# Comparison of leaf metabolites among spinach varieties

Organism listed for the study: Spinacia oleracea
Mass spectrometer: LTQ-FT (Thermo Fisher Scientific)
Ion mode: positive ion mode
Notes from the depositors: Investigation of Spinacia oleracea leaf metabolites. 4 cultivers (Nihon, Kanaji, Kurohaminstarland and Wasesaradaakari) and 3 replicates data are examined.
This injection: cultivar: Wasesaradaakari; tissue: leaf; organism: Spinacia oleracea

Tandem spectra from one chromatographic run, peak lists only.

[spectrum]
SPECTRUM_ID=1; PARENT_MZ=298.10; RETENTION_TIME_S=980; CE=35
Mass	Abund %
136.17	100
163.16	6

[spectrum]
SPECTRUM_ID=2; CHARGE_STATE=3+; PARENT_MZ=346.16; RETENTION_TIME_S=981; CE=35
Mass	Abund %
297.98	4
307.36	8
313.29	3
319.30	5
324.91	5
331.00	38
410.71	4
437.35	6
446.38	18
460.34	31
469.34	100

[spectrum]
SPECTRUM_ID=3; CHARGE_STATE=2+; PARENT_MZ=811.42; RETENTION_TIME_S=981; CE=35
Mass	Abund %
666.19	13
666.92	4
680.37	65
681.45	4
722.78	15
723.50	4
727.90	5
736.74	100
737.44	31
788.45	22
793.60	11
802.09	4
1065.61	5
1066.50	7
1164.59	12
1165.48	18
1166.56	6
1222.55	9

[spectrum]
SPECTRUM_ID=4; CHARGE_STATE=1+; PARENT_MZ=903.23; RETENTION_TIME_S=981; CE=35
Mass	Abund %
389.10	100
551.16	14

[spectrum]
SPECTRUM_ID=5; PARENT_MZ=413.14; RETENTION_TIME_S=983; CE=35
Mass	Abund %
268.07	7
281.21	100

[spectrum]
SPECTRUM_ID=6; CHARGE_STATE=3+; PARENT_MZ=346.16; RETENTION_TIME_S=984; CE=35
Mass	Abund %
297.95	11
307.34	7
313.34	6
319.24	3
324.84	3
330.98	59
396.73	4
437.35	5
446.34	28
460.18	24
460.83	10
469.34	100

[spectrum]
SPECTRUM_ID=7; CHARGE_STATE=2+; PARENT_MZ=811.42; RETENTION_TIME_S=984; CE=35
Mass	Abund %
666.20	14
666.99	5
680.40	63
722.77	9
723.51	6
728.09	5
736.31	10
737.00	100
788.29	17
788.93	5
793.61	11
1065.40	5
1066.48	6
1164.50	6
1165.44	13
1166.48	5
1221.58	3
1222.54	7

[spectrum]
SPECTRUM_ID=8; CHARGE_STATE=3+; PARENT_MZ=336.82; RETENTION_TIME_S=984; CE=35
Mass	Abund %
288.67	13
298.01	11
304.04	10
310.05	5
312.42	3
315.58	13
321.65	91
396.85	7
410.94	5
423.60	4
432.34	38
446.16	33
446.80	10
455.35	100
460.12	6
469.20	39
469.83	15

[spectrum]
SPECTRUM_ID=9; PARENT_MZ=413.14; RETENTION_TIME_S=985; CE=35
Mass	Abund %
268.21	8
281.11	100

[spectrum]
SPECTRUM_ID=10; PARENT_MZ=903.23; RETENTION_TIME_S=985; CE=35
Mass	Abund %
389.08	100
551.17	13

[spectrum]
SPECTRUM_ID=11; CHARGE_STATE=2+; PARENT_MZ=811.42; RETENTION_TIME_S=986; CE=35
Mass	Abund %
666.18	12
666.87	4
680.21	44
680.89	18
722.95	20
728.09	6
736.77	100
737.48	33
788.49	25
789.43	4
793.30	7
794.09	5
1065.43	4
1066.56	8
1164.68	10
1165.57	18
1166.51	6
1222.52	7

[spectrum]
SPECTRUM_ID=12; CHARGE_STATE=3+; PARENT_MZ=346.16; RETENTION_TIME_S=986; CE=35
Mass	Abund %
298.04	9
307.36	7
313.39	8
330.98	53
410.87	6
437.37	4
446.39	27
460.13	28
460.88	8
469.36	100

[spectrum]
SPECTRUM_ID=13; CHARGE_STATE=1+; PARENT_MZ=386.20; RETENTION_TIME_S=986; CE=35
Mass	Abund %
115.15	10
133.25	5
163.07	6
206.61	10
207.22	8
223.12	8
224.26	12
236.94	26
240.83	6
257.94	12
258.85	20
294.28	18
294.96	100
320.47	5
368.48	52
374.01	6
376.90	5
378.00	12

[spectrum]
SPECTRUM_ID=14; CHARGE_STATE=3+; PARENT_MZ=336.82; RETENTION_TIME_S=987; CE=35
Mass	Abund %
288.64	10
297.93	12
304.01	8
309.97	6
312.37	3
315.07	5
315.90	5
321.61	100
327.74	7
396.96	4
410.79	6
432.31	35
446.30	39
455.27	96
460.35	9
469.36	39

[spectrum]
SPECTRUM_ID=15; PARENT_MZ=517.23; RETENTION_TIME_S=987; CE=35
Mass	Abund %
179.24	5
205.29	5
223.24	68
353.50	4
355.20	9
385.10	100
399.20	5
436.18	5
445.42	15
451.17	8
456.38	5
459.21	9
465.33	8
471.07	8
490.74	7
499.14	25
500.08	4
508.41	15

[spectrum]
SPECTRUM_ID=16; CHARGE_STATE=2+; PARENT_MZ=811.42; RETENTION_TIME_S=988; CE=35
Mass	Abund %
666.14	14
666.90	6
679.90	16
680.52	47
722.71	12
728.02	6
736.76	100
737.44	34
788.42	21
793.26	6
793.94	8
995.53	4
1065.42	5
1066.49	8
1164.51	7
1165.48	16
1166.56	7
1222.55	10

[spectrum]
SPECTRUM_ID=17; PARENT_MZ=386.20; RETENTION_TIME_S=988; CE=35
Mass	Abund %
115.21	6
133.20	3
163.00	3
206.83	6
223.38	12
224.27	12
236.28	5
236.91	22
257.74	4
258.89	26
289.50	3
294.89	100
350.26	7
364.29	3
368.22	36
368.99	15
377.55	17

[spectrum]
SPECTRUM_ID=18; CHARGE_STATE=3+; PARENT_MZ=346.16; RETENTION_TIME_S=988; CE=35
Mass	Abund %
297.88	10
307.30	11
313.25	7
325.01	3
330.93	55
332.13	3
410.83	5
437.42	4
446.37	28
460.30	39
469.35	100

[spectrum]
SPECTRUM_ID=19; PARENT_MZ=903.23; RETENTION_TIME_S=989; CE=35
Mass	Abund %
389.10	100
551.11	14

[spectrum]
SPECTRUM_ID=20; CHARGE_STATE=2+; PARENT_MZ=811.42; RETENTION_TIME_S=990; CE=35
Mass	Abund %
665.95	7
666.69	11
680.22	54
680.97	13
723.03	12
727.69	4
736.79	100
737.54	23
788.35	17
789.04	5
793.58	13
1065.45	5
1066.43	7
1164.50	11
1165.55	17
1166.54	7
1221.51	5
1222.53	9

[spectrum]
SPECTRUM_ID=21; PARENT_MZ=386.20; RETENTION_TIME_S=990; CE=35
Mass	Abund %
115.17	11
162.79	9
206.31	19
223.12	30
224.21	58
237.06	40
258.87	30
294.93	100
326.29	9
348.17	13
350.07	12
354.66	28
359.09	12
368.21	46
368.90	12
374.37	31
376.68	38
377.57	19

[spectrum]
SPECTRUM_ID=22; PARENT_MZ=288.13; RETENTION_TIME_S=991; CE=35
Mass	Abund %
95.23	41
112.22	100
138.19	42
177.09	83
221.16	5
270.12	45

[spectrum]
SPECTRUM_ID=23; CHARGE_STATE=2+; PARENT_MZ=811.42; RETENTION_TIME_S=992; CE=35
Mass	Abund %
666.54	13
680.22	69
680.95	14
722.81	19
728.43	5
736.50	44
737.10	100
788.26	19
789.01	8
793.78	5
802.15	5
1065.52	6
1066.48	6
1164.49	14
1165.49	20
1166.59	6
1221.55	6
1222.53	9

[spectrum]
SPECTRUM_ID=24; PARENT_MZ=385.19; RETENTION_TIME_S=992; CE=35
Mass	Abund %
137.25	4
145.14	8
183.13	6
187.25	4
205.16	13
223.21	100
241.21	4
289.13	12
307.20	4
331.07	9
349.11	25
367.09	27

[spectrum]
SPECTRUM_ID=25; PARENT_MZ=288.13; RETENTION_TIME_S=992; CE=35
Mass	Abund %
95.30	45
112.29	100
138.19	45
177.23	93
270.11	50

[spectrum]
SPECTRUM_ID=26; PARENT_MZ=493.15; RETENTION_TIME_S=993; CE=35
Mass	Abund %
354.98	22
372.95	7
379.05	14
408.91	7
421.10	11
439.05	23
457.05	100
475.06	78

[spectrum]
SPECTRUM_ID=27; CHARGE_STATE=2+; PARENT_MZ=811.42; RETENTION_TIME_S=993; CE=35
Mass	Abund %
666.29	18
667.01	5
680.23	57
680.94	20
722.76	16
723.43	5
736.78	100
737.44	34
788.54	27
793.60	8
794.37	4
995.51	4
1065.47	4
1066.55	9
1164.52	7
1165.53	21
1166.57	5
1222.51	10

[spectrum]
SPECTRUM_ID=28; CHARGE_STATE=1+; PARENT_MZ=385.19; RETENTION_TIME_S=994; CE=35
Mass	Abund %
137.06	4
145.23	8
165.20	4
183.16	9
205.23	12
223.16	100
241.15	5
289.25	15
331.06	8
349.14	25
367.11	26

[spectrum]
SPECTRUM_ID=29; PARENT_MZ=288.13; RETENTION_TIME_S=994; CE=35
Mass	Abund %
95.22	41
112.23	100
138.26	43
177.13	89
221.23	5
270.11	46

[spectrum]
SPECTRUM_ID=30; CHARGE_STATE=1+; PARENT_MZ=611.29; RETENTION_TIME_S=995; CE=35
Mass	Abund %
195.00	11
196.20	9
236.28	6
365.12	6
366.26	9
367.24	7
369.23	7
370.23	7
397.23	38
398.25	59
399.32	86
436.21	8
437.13	7
438.22	11
448.17	15
449.17	76
450.15	100
579.27	42
